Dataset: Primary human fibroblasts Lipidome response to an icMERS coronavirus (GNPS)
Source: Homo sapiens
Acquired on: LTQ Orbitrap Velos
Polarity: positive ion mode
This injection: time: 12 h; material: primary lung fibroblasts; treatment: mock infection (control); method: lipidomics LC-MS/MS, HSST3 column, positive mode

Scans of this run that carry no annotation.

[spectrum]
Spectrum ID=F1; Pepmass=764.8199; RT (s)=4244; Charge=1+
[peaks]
{747.929, 1000}
{746.989, 543}
{729.933, 483}
{623.683, 148}
{711.939, 120}
{746.242, 67}
{690.034, 59}
{579.653, 42}
{184.163, 41}
{706.940, 35}
{729.001, 33}
{689.308, 31}
{704.793, 30}
{708.981, 24}

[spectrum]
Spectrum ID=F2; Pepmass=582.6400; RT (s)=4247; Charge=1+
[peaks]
{563.905, 1000}
{564.963, 62}

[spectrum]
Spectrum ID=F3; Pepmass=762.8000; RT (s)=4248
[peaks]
{184.073, 1000}
{185.076, 99}
{186.077, 42}
{125.000, 11}

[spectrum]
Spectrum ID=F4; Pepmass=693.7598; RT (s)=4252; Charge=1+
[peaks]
{676.823, 1000}
{675.979, 261}
{674.895, 44}
{633.702, 32}
{153.148, 16}
{647.939, 14}
{323.230, 13}
{141.075, 13}
{635.691, 13}
{181.173, 12}
{657.722, 12}
{637.154, 12}
{183.197, 11}
{605.114, 11}

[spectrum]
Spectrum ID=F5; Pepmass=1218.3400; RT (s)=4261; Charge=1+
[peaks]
{609.671, 1000}
{610.674, 761}
{608.667, 396}
{611.677, 203}
{296.330, 120}
{353.396, 111}
{297.334, 94}
{352.392, 90}
{591.662, 81}
{592.665, 60}
{354.399, 31}
{590.661, 27}
{298.336, 23}
{300.325, 12}

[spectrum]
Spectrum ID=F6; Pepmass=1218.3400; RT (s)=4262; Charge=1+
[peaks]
{609.888, 1000}
{609.082, 611}
{610.723, 498}
{611.630, 24}
{591.878, 11}

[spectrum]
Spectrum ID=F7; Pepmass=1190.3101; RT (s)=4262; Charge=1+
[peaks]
{609.671, 1000}
{581.641, 915}
{580.638, 489}
{610.675, 474}
{608.668, 449}
{582.644, 431}
{296.330, 29}
{297.335, 24}
{352.395, 21}
{353.396, 18}
{591.658, 18}
{563.628, 15}
{1159.865, 12}

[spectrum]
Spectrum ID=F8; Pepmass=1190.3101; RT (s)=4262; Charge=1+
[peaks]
{609.801, 1000}
{581.801, 912}
{610.765, 541}
{580.859, 505}
{608.849, 503}
{582.768, 449}
{611.734, 17}
{563.854, 13}

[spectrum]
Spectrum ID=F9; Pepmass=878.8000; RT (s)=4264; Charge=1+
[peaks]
{579.651, 1000}
{578.702, 993}
{605.670, 499}
{604.672, 392}
{577.687, 323}
{861.970, 295}
{603.669, 108}
{607.687, 74}
{606.676, 63}
{861.087, 56}
{550.634, 39}
{576.696, 38}
{551.640, 34}
{580.566, 33}

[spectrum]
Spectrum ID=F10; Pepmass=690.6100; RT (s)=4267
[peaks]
{370.397, 1000}
{673.836, 768}
{371.396, 644}
{672.827, 540}
{369.436, 438}
{671.882, 209}
{632.735, 78}
{655.791, 69}
{630.417, 56}
{549.642, 51}
{654.081, 51}
{645.819, 48}
{654.880, 41}
{354.371, 35}

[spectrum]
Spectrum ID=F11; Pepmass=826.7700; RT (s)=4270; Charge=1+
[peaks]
{553.628, 1000}
{552.675, 925}
{551.658, 244}
{524.610, 153}
{581.680, 137}
{525.601, 130}
{580.651, 99}
{523.590, 47}
{809.007, 35}
{579.684, 19}
{554.502, 18}
{538.693, 12}
{567.630, 11}

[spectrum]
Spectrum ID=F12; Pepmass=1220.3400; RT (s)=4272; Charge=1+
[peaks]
{610.675, 1000}
{611.678, 671}
{609.672, 659}
{608.668, 162}
{612.682, 149}
{297.335, 19}
{296.331, 19}
{353.395, 16}
{592.663, 16}
{354.399, 15}
{593.666, 13}
{1160.023, 12}
{591.663, 12}
